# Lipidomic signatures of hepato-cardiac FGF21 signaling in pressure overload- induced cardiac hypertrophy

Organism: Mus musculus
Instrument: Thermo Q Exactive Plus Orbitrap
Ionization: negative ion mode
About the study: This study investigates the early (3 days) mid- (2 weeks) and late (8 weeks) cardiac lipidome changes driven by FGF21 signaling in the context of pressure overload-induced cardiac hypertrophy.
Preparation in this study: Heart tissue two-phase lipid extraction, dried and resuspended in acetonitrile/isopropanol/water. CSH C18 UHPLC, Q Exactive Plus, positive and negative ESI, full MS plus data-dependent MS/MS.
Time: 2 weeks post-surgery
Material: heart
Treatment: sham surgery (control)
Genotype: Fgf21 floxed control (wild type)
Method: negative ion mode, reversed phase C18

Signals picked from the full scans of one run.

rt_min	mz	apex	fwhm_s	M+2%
8.97	197.0022	1.0e5	40	-
8.97	539.0348	8.2e4	38	-
8.97	315.0279	6.5e4	33	-
8.98	371.0152	1.0e5	20	-
8.98	559.0409	7.2e4	21	-
8.98	284.9970	6.9e4	40	-
8.98	220.9837	6.9e4	40	-
8.98	813.5853	6.5e4	14	-
8.99	214.9930	1.1e5	39	-
8.99	200.1184	1.0e5	31	-
8.99	353.0049	8.0e4	22	-
8.99	643.0409	7.4e4	38	-
8.99	819.5612	6.9e4	8	-
8.99	481.0299	6.5e4	24	-
9.00	387.0270	1.1e5	31	-
9.00	307.0022	7.3e4	34	-
9.00	245.0038	7.2e4	2	-
9.00	367.0039	6.3e4	8	-
9.01	351.0091	1.2e5	72	-
9.01	202.9929	9.3e4	41	-
9.01	192.9884	9.2e4	39	-
9.01	473.0054	7.0e4	39	-
9.01	344.9985	6.6e4	13	-
9.01	207.0045	6.6e4	40	-
9.02	325.1848	1.1e5	41	-
9.02	455.0144	1.0e5	35	-
9.02	451.0393	9.5e4	41	-
9.02	187.0965	7.5e4	13	-
9.03	222.9994	1.2e5	31	-
9.03	281.0056	9.4e4	44	-
9.03	230.9882	8.2e4	11	-
9.03	821.5667	8.0e4	18	-
9.03	222.8838	7.3e4	18	-
9.03	381.0365	6.6e4	9	-
9.04	923.4749	1.8e5	12	-
9.04	333.0185	1.1e5	46	-
9.04	795.5522	9.0e4	16	-
9.04	245.0037	8.5e4	3	-
9.04	938.4719	7.8e4	11	-
9.04	397.0311	7.6e4	37	-
9.04	891.4684	6.9e4	10	-
9.06	337.0298	1.1e5	37	-
9.06	206.9878	8.6e4	35	-
9.06	741.5824	8.5e4	8	-
9.06	195.0065	6.7e4	45	-
9.07	798.4405	2.9e5	11	-
9.07	701.5230	1.8e5	9	-
9.07	1458.0915	1.8e5	11	-
9.07	874.4712	1.5e5	10	-
9.07	657.0565	8.2e4	29	-
9.07	358.9958	7.6e4	23	-
9.07	459.0280	6.6e4	20	-
9.07	567.0282	6.4e4	16	-
9.07	515.0517	6.3e4	36	-
9.09	808.5881	2.6e5	16	-
9.09	866.5934	1.3e5	11	-
9.09	187.9772	1.3e5	25	-
9.09	419.0330	9.3e4	36	-
9.09	873.5680	7.4e4	19	-
9.09	240.9903	6.9e4	36	-
9.09	597.0554	6.3e4	26	-
9.10	209.0035	1.0e5	27	-
9.10	245.0036	6.8e4	4	-
9.11	850.5615	2.8e5	29	-
9.11	952.5079	2.3e5	20	-
9.11	846.4451	1.5e5	9	-
9.11	305.0232	8.4e4	34	-
9.11	565.0489	8.3e4	38	-
9.11	319.0026	7.8e4	33	-
9.11	741.5941	6.7e4	8	-
9.11	531.0271	6.4e4	41	-
9.11	513.0362	6.3e4	19	-
9.12	954.5082	2.5e5	18	-
9.12	918.5547	2.5e5	18	23
9.12	1459.0948	1.7e5	9	-
9.12	291.0074	1.3e5	30	-
9.12	262.9951	1.0e5	12	-
9.12	401.0060	9.7e4	29	-
9.12	867.5966	7.9e4	9	-
9.12	194.9233	7.5e4	37	-
9.12	473.2830	7.4e4	20	-
9.12	206.9417	7.0e4	11	-
9.12	545.0256	6.9e4	44	-
9.12	238.9945	6.6e4	35	-
9.12	274.9960	6.3e4	12	-
9.13	411.0098	8.2e4	24	-
9.13	331.0029	6.9e4	36	-
9.13	607.0225	6.8e4	39	-
9.13	163.0004	6.7e4	7	-
9.13	535.0221	6.6e4	12	-
9.13	545.0429	6.4e4	10	-
9.14	245.0038	9.6e4	6	-
9.14	547.0217	9.6e4	79	-
9.14	421.0121	7.4e4	42	-
9.15	955.5093	1.0e5	18	-
9.15	162.9976	8.9e4	31	-
9.15	601.0310	6.7e4	38	-
9.15	906.6236	6.6e4	8	-
9.16	729.5281	3.0e5	11	-
9.16	872.5648	1.8e5	17	-
